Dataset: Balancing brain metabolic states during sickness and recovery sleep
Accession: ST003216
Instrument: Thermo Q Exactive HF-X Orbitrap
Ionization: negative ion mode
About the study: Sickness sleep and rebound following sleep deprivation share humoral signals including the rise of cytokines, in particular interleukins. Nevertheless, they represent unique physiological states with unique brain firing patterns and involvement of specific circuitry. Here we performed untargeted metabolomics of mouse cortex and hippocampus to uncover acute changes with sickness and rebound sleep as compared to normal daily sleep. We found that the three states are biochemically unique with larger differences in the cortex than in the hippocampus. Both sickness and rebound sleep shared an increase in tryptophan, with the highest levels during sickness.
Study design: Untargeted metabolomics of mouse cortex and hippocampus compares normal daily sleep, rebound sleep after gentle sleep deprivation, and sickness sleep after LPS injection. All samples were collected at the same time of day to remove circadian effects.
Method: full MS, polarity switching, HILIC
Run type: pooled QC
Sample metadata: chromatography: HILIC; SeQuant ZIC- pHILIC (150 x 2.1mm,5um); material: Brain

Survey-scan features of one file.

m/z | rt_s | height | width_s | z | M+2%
414.8397 | 950 | 7.2e5 | 6 | - | -
500.8232 | 950 | 6.2e5 | 7 | - | -
566.7952 | 950 | 5.7e5 | 6 | - | -
359.8718 | 950 | 5.6e5 | 6 | - | -
471.8217 | 950 | 5.5e5 | 5 | - | -
524.8042 | 950 | 5.4e5 | 5 | - | -
291.8991 | 950 | 5.4e5 | 7 | - | -
546.7858 | 950 | 5.0e5 | 6 | - | -
339.8753 | 950 | 4.8e5 | 6 | - | -
588.7774 | 950 | 4.6e5 | 5 | - | -
482.8124 | 950 | 4.3e5 | 6 | - | -
412.8541 | 950 | 4.1e5 | 6 | - | -
702.7417 | 950 | 4.0e5 | 5 | - | -
603.7684 | 950 | 3.9e5 | 5 | - | -
544.8130 | 950 | 3.6e5 | 8 | - | -
599.7685 | 950 | 3.5e5 | 5 | - | -
423.8451 | 950 | 3.3e5 | 8 | - | -
592.7770 | 950 | 3.1e5 | 5 | - | -
324.8848 | 951 | 2.4e6 | 19 | - | -
364.8773 | 951 | 2.0e6 | 19 | - | -
399.8490 | 951 | 1.9e6 | 8 | - | -
430.8491 | 951 | 1.8e6 | 18 | - | -
346.8669 | 951 | 1.7e6 | 8 | - | -
388.8582 | 951 | 1.4e6 | 6 | - | -
478.8129 | 951 | 9.6e5 | 6 | - | -
335.8760 | 951 | 9.6e5 | 8 | - | -
584.7777 | 951 | 8.1e5 | 7 | - | -
531.7950 | 951 | 7.4e5 | 6 | - | -
366.8630 | 951 | 6.6e5 | 7 | - | -
520.8042 | 951 | 5.8e5 | 6 | - | -
573.7867 | 951 | 4.0e5 | 5 | - | -
610.7593 | 951 | 3.8e5 | 5 | - | -
302.8901 | 951 | 3.1e5 | 7 | - | -
377.8670 | 951 | 3.0e5 | 8 | - | -
282.8937 | 951 | 3.0e5 | 7 | - | -
663.7421 | 951 | 3.0e5 | 5 | - | -
452.8312 | 952 | 1.7e6 | 9 | - | -
470.8417 | 952 | 1.5e6 | 17 | - | -
505.8133 | 952 | 1.4e6 | 8 | - | -
419.8454 | 952 | 1.4e6 | 7 | - | -
472.8274 | 952 | 1.3e6 | 9 | - | -
525.8098 | 952 | 1.1e6 | 9 | - | -
637.7600 | 952 | 5.1e5 | 6 | - | -
604.7744 | 952 | 4.4e5 | 7 | - | -
657.7559 | 952 | 3.7e5 | 7 | - | -
551.7916 | 952 | 3.4e5 | 7 | - | -
690.7420 | 952 | 3.3e5 | 8 | - | -
743.7252 | 952 | 3.3e5 | 7 | - | -
340.8814 | 953 | 2.2e6 | 16 | - | -
80.0118 | 953 | 1.9e6 | 5 | - | -
558.7957 | 953 | 1.5e6 | 9 | - | -
320.8856 | 953 | 1.3e6 | 17 | - | -
611.7780 | 953 | 7.5e5 | 10 | - | -
287.8994 | 953 | 7.0e5 | 16 | - | -
717.7428 | 953 | 5.1e5 | 8 | 3 | -
578.7922 | 953 | 4.4e5 | 7 | - | -
759.7349 | 953 | 3.5e5 | 8 | - | -
684.7569 | 953 | 3.4e5 | 8 | - | -
427.3511 | 953 | 3.0e5 | 15 | - | -
373.8673 | 954 | 3.1e6 | 15 | - | -
426.8494 | 954 | 2.9e6 | 16 | 1 | -
536.8137 | 954 | 1.2e6 | 17 | - | -
552.8104 | 954 | 1.1e6 | 13 | - | -
664.7608 | 954 | 1.1e6 | 11 | - | -
631.7746 | 954 | 7.7e5 | 8 | - | -
770.7256 | 954 | 6.0e5 | 12 | - | -
600.7875 | 954 | 4.9e5 | 9 | - | -
105.9359 | 954 | 4.5e5 | 221 | - | -
629.4388 | 954 | 3.9e5 | 6 | - | -
447.3476 | 954 | 3.1e5 | 15 | 2 | -
706.7516 | 954 | 3.0e5 | 7 | - | -
393.8635 | 955 | 3.2e6 | 16 | 1 | -
94.9903 | 955 | 2.6e6 | 34 | - | -
446.8459 | 955 | 2.6e6 | 13 | 1 | -
638.7789 | 955 | 1.4e6 | 11 | - | -
521.8232 | 955 | 1.1e6 | 13 | - | -
499.8281 | 955 | 9.9e5 | 13 | - | -
532.8139 | 955 | 7.5e5 | 13 | - | -
764.7395 | 955 | 6.1e5 | 12 | - | -
627.7879 | 955 | 5.8e5 | 12 | - | -
753.4046 | 955 | 4.6e5 | 9 | - | -
642.7793 | 955 | 4.4e5 | 17 | - | -
612.1176 | 955 | 3.8e5 | 8 | - | -
790.7210 | 955 | 3.2e5 | 13 | - | -
586.2982 | 955 | 3.2e5 | 9 | 2 | -
766.7346 | 955 | 3.0e5 | 11 | - | -
735.4041 | 955 | 3.0e5 | 8 | - | -
479.8317 | 956 | 2.5e6 | 13 | 1 | -
585.7965 | 956 | 1.9e6 | 12 | 1 | -
73.0295 | 956 | 1.7e6 | 30 | - | -
605.7928 | 956 | 1.2e6 | 12 | - | -
658.7752 | 956 | 9.6e5 | 12 | - | -
711.7574 | 956 | 7.9e5 | 12 | - | -
665.4401 | 956 | 7.3e5 | 9 | - | -
784.7358 | 956 | 5.0e5 | 10 | - | -
771.4051 | 956 | 4.2e5 | 10 | - | -
850.7083 | 956 | 3.6e5 | 10 | - | -
844.7233 | 956 | 3.2e5 | 9 | - | -
197.9421 | 956 | 3.1e5 | 19 | - | -
731.4135 | 956 | 3.1e5 | 11 | - | -
691.7612 | 957 | 1.1e6 | 12 | 1 | -
101.9889 | 957 | 5.4e5 | 15 | - | -
797.7262 | 957 | 5.4e5 | 10 | - | -
302.9029 | 957 | 4.5e5 | 20 | 1 | -
647.4395 | 957 | 4.4e5 | 11 | - | -
714.0921 | 957 | 4.3e5 | 9 | - | -
754.0832 | 957 | 4.1e5 | 9 | - | -
767.4147 | 957 | 3.2e5 | 8 | - | -
100.9881 | 957 | 3.1e5 | 11 | - | -
842.0475 | 957 | 2.9e5 | 9 | - | -
298.9055 | 959 | 1.8e6 | 20 | - | -
280.9210 | 959 | 9.6e5 | 21 | - | -
100.9936 | 959 | 4.8e5 | 17 | - | -
102.9898 | 959 | 4.0e5 | 17 | - | -
80.0118 | 960 | 3.8e6 | 8 | - | -
612.7970 | 960 | 3.2e6 | 12 | 1 | -
236.9311 | 960 | 2.9e6 | 22 | - | -
506.8322 | 960 | 2.7e6 | 12 | 1 | -
272.9218 | 960 | 2.4e6 | 12 | - | -
718.7620 | 960 | 1.9e6 | 10 | - | -
145.9835 | 960 | 1.9e6 | 12 | - | -
84.0090 | 960 | 1.8e6 | 45 | - | -
579.8110 | 960 | 1.7e6 | 11 | - | -
632.7935 | 960 | 1.5e6 | 10 | - | -
824.7270 | 960 | 1.4e6 | 11 | 1 | -
546.8251 | 960 | 1.1e6 | 12 | - | -
124.0015 | 960 | 1.1e6 | 15 | - | -
738.7583 | 960 | 8.7e5 | 11 | 1 | -
202.9526 | 960 | 8.7e5 | 11 | - | -
744.7437 | 960 | 8.2e5 | 12 | 1 | -
453.8502 | 960 | 8.1e5 | 12 | - | -
683.4404 | 960 | 6.8e5 | 6 | - | -
356.9041 | 960 | 6.7e5 | 9 | - | -
930.6916 | 960 | 6.3e5 | 9 | - | -
654.7885 | 960 | 5.6e5 | 10 | - | -
630.1183 | 960 | 5.6e5 | 10 | - | -
484.8503 | 960 | 5.5e5 | 12 | - | -
749.4135 | 960 | 5.0e5 | 10 | - | -
250.9398 | 960 | 5.0e5 | 11 | - | -
643.4494 | 960 | 4.9e5 | 10 | - | -
806.7263 | 960 | 4.1e5 | 8 | - | -
246.9425 | 960 | 3.5e5 | 11 | - | -
666.2811 | 960 | 3.4e5 | 8 | 2 | -
732.0932 | 960 | 3.1e5 | 9 | - | -
594.7966 | 960 | 3.1e5 | 10 | - | -
256.9269 | 960 | 3.0e5 | 7 | - | -
157.1233 | 961 | 3.8e6 | 20 | - | -
312.9143 | 961 | 2.2e6 | 11 | - | -
665.7796 | 961 | 1.7e6 | 10 | 1 | -
559.8145 | 961 | 1.6e6 | 11 | 1 | -
685.7757 | 961 | 1.3e6 | 10 | - | -
771.7442 | 961 | 7.7e5 | 10 | - | -
526.8285 | 961 | 7.4e5 | 10 | - | -
348.3875 | 961 | 7.1e5 | 12 | 2 | -
678.7707 | 961 | 7.0e5 | 10 | - | -
736.0835 | 961 | 6.2e5 | 9 | - | -
401.3697 | 961 | 5.7e5 | 12 | - | -
700.7620 | 961 | 5.3e5 | 11 | - | -
791.7404 | 961 | 4.2e5 | 11 | - | -
820.0573 | 961 | 3.8e5 | 7 | - | -
696.7711 | 961 | 3.7e5 | 6 | - | -
877.7077 | 961 | 3.6e5 | 8 | - | -
84.9907 | 961 | 3.1e5 | 12 | - | -
817.7219 | 961 | 3.1e5 | 10 | - | -
218.9205 | 962 | 4.2e6 | 7 | - | -
128.0352 | 962 | 2.4e6 | 51 | - | -
314.9000 | 962 | 7.7e5 | 12 | - | -
368.3836 | 962 | 5.4e5 | 12 | - | -
342.8953 | 962 | 5.2e5 | 20 | - | -
468.8410 | 962 | 3.4e5 | 12 | - | -
234.9172 | 962 | 3.3e5 | 17 | - | -
87.0451 | 963 | 2.9e6 | 41 | - | -
620.7840 | 963 | 5.6e5 | 7 | - | -
587.7981 | 963 | 5.5e5 | 6 | - | -
167.9607 | 963 | 4.9e5 | 11 | - | -
693.7628 | 963 | 4.8e5 | 6 | - | -
640.7804 | 963 | 4.8e5 | 7 | - | -
673.7661 | 963 | 4.4e5 | 7 | - | -
162.9428 | 963 | 4.3e5 | 9 | - | -
666.7618 | 963 | 3.6e5 | 8 | - | -
190.9550 | 963 | 3.5e5 | 12 | - | -
746.7450 | 963 | 3.3e5 | 4 | - | -
244.9057 | 964 | 4.3e6 | 4 | - | -
78.9590 | 964 | 2.8e6 | 12 | - | -
138.9414 | 964 | 2.6e6 | 4 | - | -
487.8187 | 964 | 7.1e5 | 7 | - | -
726.7486 | 964 | 5.6e5 | 4 | - | -
699.7482 | 964 | 5.5e5 | 6 | - | -
593.7834 | 964 | 5.2e5 | 6 | - | -
567.8018 | 964 | 4.6e5 | 6 | - | -
646.7662 | 964 | 4.4e5 | 6 | - | -
719.7447 | 964 | 3.5e5 | 6 | - | -
461.8372 | 964 | 3.4e5 | 8 | - | -
560.7972 | 964 | 3.4e5 | 6 | - | -
613.7797 | 964 | 3.2e5 | 4 | - | -
529.8100 | 964 | 3.2e5 | 7 | - | -
100.9836 | 964 | 2.9e5 | 15 | - | -
408.8548 | 965 | 1.8e6 | 7 | 1 | -
355.8727 | 965 | 1.5e6 | 7 | - | -
456.8345 | 965 | 1.2e6 | 7 | - | -
375.8689 | 965 | 1.2e6 | 6 | - | -
401.8504 | 965 | 1.0e6 | 6 | - | -
628.7712 | 965 | 7.9e5 | 6 | - | -
454.8328 | 965 | 7.5e5 | 6 | - | -
522.8061 | 965 | 7.5e5 | 7 | - | -
434.8364 | 965 | 7.2e5 | 7 | - | -
381.8543 | 965 | 6.4e5 | 7 | - | -
562.7989 | 965 | 4.0e5 | 4 | - | -
840.6999 | 965 | 3.6e5 | 6 | - | -
734.7355 | 965 | 3.6e5 | 6 | - | -
310.8775 | 966 | 4.5e6 | 7 | 1 | 7
416.8418 | 966 | 3.9e6 | 6 | 1 | -
350.8700 | 966 | 3.1e6 | 8 | - | -
363.8597 | 966 | 8.1e5 | 4 | - | -
442.8233 | 966 | 6.3e5 | 4 | - | -
156.9516 | 966 | 5.6e5 | 8 | - | -
383.8558 | 966 | 5.6e5 | 4 | - | -
409.8375 | 966 | 5.1e5 | 4 | - | -
446.8230 | 966 | 4.9e5 | 7 | - | -
288.8956 | 966 | 4.9e5 | 8 | - | -
486.8156 | 966 | 4.5e5 | 6 | - | -
462.8198 | 966 | 4.5e5 | 4 | - | -
284.8983 | 966 | 3.9e5 | 7 | - | -
552.7876 | 966 | 3.6e5 | 4 | - | -
389.8413 | 966 | 3.1e5 | 4 | - | -
432.8156 | 968 | 1.9e6 | 6 | - | -
72.9697 | 968 | 1.8e6 | 4 | - | -
95.9856 | 968 | 1.3e6 | 4 | - | -
472.8083 | 968 | 7.4e5 | 5 | - | -
538.7802 | 968 | 6.6e5 | 5 | - | -
340.8586 | 968 | 6.0e5 | 7 | - | -
424.8289 | 968 | 5.9e5 | 5 | - | -
380.8512 | 968 | 5.3e5 | 7 | - | -
100.9871 | 968 | 5.0e5 | 16 | - | -
222.9238 | 968 | 3.7e5 | 8 | - | -
450.8102 | 968 | 3.6e5 | 5 | - | -
178.9339 | 969 | 4.4e6 | 8 | - | -
326.8514 | 969 | 3.2e6 | 6 | - | -
366.8439 | 969 | 2.0e6 | 6 | - | -
274.8870 | 969 | 1.5e6 | 8 | - | -
448.7897 | 969 | 1.3e6 | 6 | - | -
488.7823 | 969 | 5.7e5 | 5 | - | -
396.8251 | 969 | 5.5e5 | 6 | - | -
296.8948 | 969 | 4.7e5 | 9 | - | -
314.8796 | 969 | 3.7e5 | 7 | - | -
462.7972 | 969 | 3.4e5 | 5 | - | -
554.7541 | 969 | 3.4e5 | 5 | - | -
121.0294 | 970 | 3.8e6 | 31 | - | -
234.8945 | 970 | 1.9e6 | 8 | - | -
382.8179 | 970 | 1.7e6 | 5 | - | -
200.9419 | 970 | 1.6e6 | 10 | - | -
262.8777 | 970 | 7.0e5 | 7 | - | -
304.8695 | 970 | 6.1e5 | 6 | - | -
244.9316 | 970 | 5.9e5 | 7 | - | -
328.8496 | 970 | 4.8e5 | 6 | - | -
570.7283 | 970 | 4.5e5 | 5 | - | -
504.7562 | 970 | 4.4e5 | 5 | - | -
356.8327 | 970 | 4.3e5 | 7 | - | -
586.7024 | 970 | 4.1e5 | 5 | - | -
466.7613 | 970 | 3.1e5 | 5 | - | -
478.7708 | 970 | 3.1e5 | 5 | - | -
342.8253 | 971 | 2.8e6 | 7 | - | -
398.7917 | 971 | 1.5e6 | 6 | - | -
464.7637 | 971 | 1.3e6 | 6 | - | -
156.9518 | 971 | 1.0e6 | 7 | - | -
194.9078 | 971 | 7.9e5 | 10 | - | -
161.9574 | 971 | 6.5e5 | 10 | - | -
344.8234 | 971 | 5.5e5 | 7 | - | -
400.7898 | 971 | 4.8e5 | 7 | - | -
282.8876 | 971 | 4.7e5 | 9 | - | -
252.9050 | 971 | 4.3e5 | 9 | - | -
520.7302 | 971 | 4.2e5 | 5 | - | -
412.7991 | 971 | 4.1e5 | 6 | - | -
494.7449 | 971 | 3.9e5 | 5 | - | -
78.9590 | 972 | 2.8e6 | 7 | - | -
290.8610 | 972 | 1.2e6 | 7 | - | -
480.7375 | 972 | 1.0e6 | 6 | - | -
372.8065 | 972 | 5.2e5 | 8 | - | -
536.7043 | 972 | 4.5e5 | 6 | - | -
334.8508 | 972 | 3.6e5 | 8 | - | -
482.7355 | 972 | 3.5e5 | 6 | - | -
358.7993 | 973 | 3.1e6 | 9 | 1 | 27
143.1076 | 973 | 3.1e6 | 42 | - | -
320.8433 | 973 | 1.5e6 | 9 | - | -
420.7997 | 973 | 6.0e5 | 9 | - | -
428.7730 | 973 | 4.1e5 | 9 | - | -
510.7187 | 973 | 3.4e5 | 8 | - | -
322.8415 | 973 | 3.3e5 | 7 | - | -
618.6500 | 973 | 3.1e5 | 6 | - | -
414.7658 | 974 | 1.6e6 | 9 | - | -
496.7116 | 974 | 1.2e6 | 9 | - | -
498.7096 | 974 | 5.4e5 | 8 | - | -
416.7638 | 974 | 5.1e5 | 8 | - | -
634.6242 | 974 | 4.0e5 | 9 | - | -
458.7558 | 974 | 3.0e5 | 10 | - | -
93.0345 | 975 | 3.8e6 | 24 | - | -
219.1754 | 975 | 2.9e6 | 50 | - | -
94.9903 | 975 | 2.5e6 | 14 | 1 | 6
298.8614 | 975 | 1.9e6 | 11 | 1 | 28
73.0294 | 975 | 1.7e6 | 8 | - | -
74.9678 | 975 | 7.6e5 | 16 | - | -
360.8619 | 975 | 4.2e5 | 12 | - | -
552.6783 | 975 | 3.9e5 | 9 | - | -
596.6683 | 975 | 3.3e5 | 9 | - | -
115.0764 | 977 | 4.2e6 | 13 | - | -
430.7396 | 977 | 2.7e6 | 12 | 1 | 48
216.9157 | 977 | 2.0e6 | 10 | - | -
306.8348 | 977 | 1.7e6 | 20 | - | -
312.8688 | 977 | 1.6e6 | 21 | - | -
350.8246 | 977 | 1.1e6 | 19 | - | -
254.8717 | 977 | 9.0e5 | 10 | - | -
141.9735 | 977 | 8.5e5 | 16 | - | -
398.8176 | 977 | 8.2e5 | 12 | - | -
119.0015 | 977 | 7.6e5 | 15 | - | -
172.9259 | 977 | 6.8e5 | 11 | - | -
183.9652 | 977 | 5.2e5 | 15 | - | -
242.8949 | 977 | 4.6e5 | 11 | - | -
476.7276 | 977 | 3.5e5 | 11 | - | -
218.9139 | 977 | 3.0e5 | 11 | - | -
250.8684 | 978 | 3.4e6 | 21 | - | -
177.9313 | 978 | 1.9e6 | 10 | - | -
338.8154 | 978 | 1.4e6 | 11 | - | -
436.7736 | 978 | 1.4e6 | 12 | 1 | 38
474.7294 | 978 | 7.2e5 | 12 | - | -
650.5984 | 978 | 5.8e5 | 11 | - | -
210.8819 | 978 | 5.6e5 | 11 | - | -
240.8573 | 978 | 5.3e5 | 11 | - | -
536.7301 | 978 | 5.0e5 | 11 | - | -
252.8665 | 978 | 4.3e5 | 23 | - | -
614.6401 | 978 | 4.2e5 | 11 | - | -
450.7811 | 978 | 3.9e5 | 19 | - | -
378.7694 | 978 | 3.2e5 | 11 | - | -
612.6421 | 979 | 5.6e5 | 11 | - | -
308.8329 | 979 | 3.7e5 | 20 | - | -
512.6853 | 980 | 2.2e6 | 12 | 1 | 44
568.6525 | 980 | 5.7e5 | 10 | - | -
160.9456 | 980 | 4.3e5 | 14 | - | -
652.5963 | 980 | 4.1e5 | 11 | - | -
570.6504 | 980 | 3.5e5 | 10 | - | -
115.0764 | 981 | 4.1e6 | 5 | - | -
138.0195 | 981 | 3.3e6 | 8 | - | -
78.9590 | 981 | 2.6e6 | 14 | - | -
73.0294 | 981 | 1.8e6 | 11 | - | -
160.9654 | 981 | 3.2e5 | 10 | - | -
388.7806 | 982 | 1.2e6 | 19 | - | -
488.7370 | 982 | 4.0e5 | 16 | - | -
116.9499 | 982 | 3.2e5 | 7 | - | -
526.6928 | 983 | 5.5e5 | 16 | - | -
174.9523 | 983 | 4.3e5 | 23 | - | -
444.7470 | 984 | 5.8e5 | 18 | - | -
626.6495 | 984 | 2.9e5 | 16 | 1 | 58
101.0607 | 986 | 3.9e6 | 6 | - | -
162.9475 | 986 | 1.9e6 | 8 | - | -
171.1390 | 986 | 1.3e6 | 19 | - | -
564.6488 | 986 | 4.5e5 | 15 | - | -
390.7787 | 986 | 3.1e5 | 20 | - | -
138.0196 | 987 | 3.5e6 | 7 | - | -
115.0764 | 988 | 4.3e6 | 7 | - | -
540.7002 | 988 | 5.3e5 | 8 | 1 | 29
78.9590 | 990 | 2.6e6 | 5 | - | -
129.0920 | 990 | 2.2e6 | 14 | - | -
502.7444 | 990 | 9.0e5 | 9 | - | -
102.0559 | 990 | 5.0e5 | 189 | - | -
387.7973 | 990 | 3.0e5 | 6 | 1 | -
524.7262 | 990 | 3.0e5 | 8 | - | -
464.7882 | 991 | 1.7e6 | 9 | - | -
290.8609 | 991 | 8.1e5 | 11 | - | -
486.7703 | 991 | 6.1e5 | 8 | - | -
174.9747 | 991 | 6.1e5 | 18 | - | -
678.7089 | 991 | 3.7e5 | 8 | - | -
456.8014 | 991 | 3.0e5 | 6 | - | -
466.7859 | 991 | 2.9e5 | 9 | 1 | -
115.0763 | 992 | 4.2e6 | 7 | - | -
426.8322 | 992 | 1.8e6 | 11 | - | -
640.7530 | 992 | 5.0e5 | 8 | - | -
101.0607 | 993 | 3.7e6 | 8 | - | -
176.9607 | 993 | 1.2e6 | 6 | - | -
448.8144 | 993 | 1.1e6 | 9 | - | -
89.0244 | 993 | 8.9e5 | 6 | - | -
234.8944 | 993 | 8.7e5 | 19 | - | -
662.7352 | 993 | 3.6e5 | 9 | - | -
157.1233 | 995 | 3.9e6 | 35 | - | -
93.0345 | 995 | 3.6e6 | 14 | - | -
138.0196 | 995 | 3.4e6 | 7 | - | -
196.9385 | 995 | 3.4e6 | 7 | - | -
129.0920 | 995 | 2.3e6 | 5 | - | -
602.7969 | 995 | 8.1e5 | 14 | - | -
624.7790 | 995 | 5.2e5 | 11 | - | -
274.8870 | 995 | 2.9e5 | 12 | - | -
388.8765 | 996 | 2.1e6 | 25 | - | -
73.0294 | 996 | 1.8e6 | 9 | - | -
171.1390 | 996 | 1.3e6 | 9 | - | -
432.8403 | 996 | 4.4e5 | 16 | - | -
410.8584 | 997 | 1.3e6 | 21 | - | -
112.0515 | 997 | 1.1e6 | 121 | - | -
196.9385 | 999 | 4.2e6 | 5 | - | -
78.9590 | 999 | 3.1e6 | 8 | - | -
219.1753 | 999 | 2.9e6 | 18 | - | -
564.8407 | 999 | 1.5e6 | 44 | 1 | 6
93.0345 | 1000 | 4.2e6 | 8 | - | -
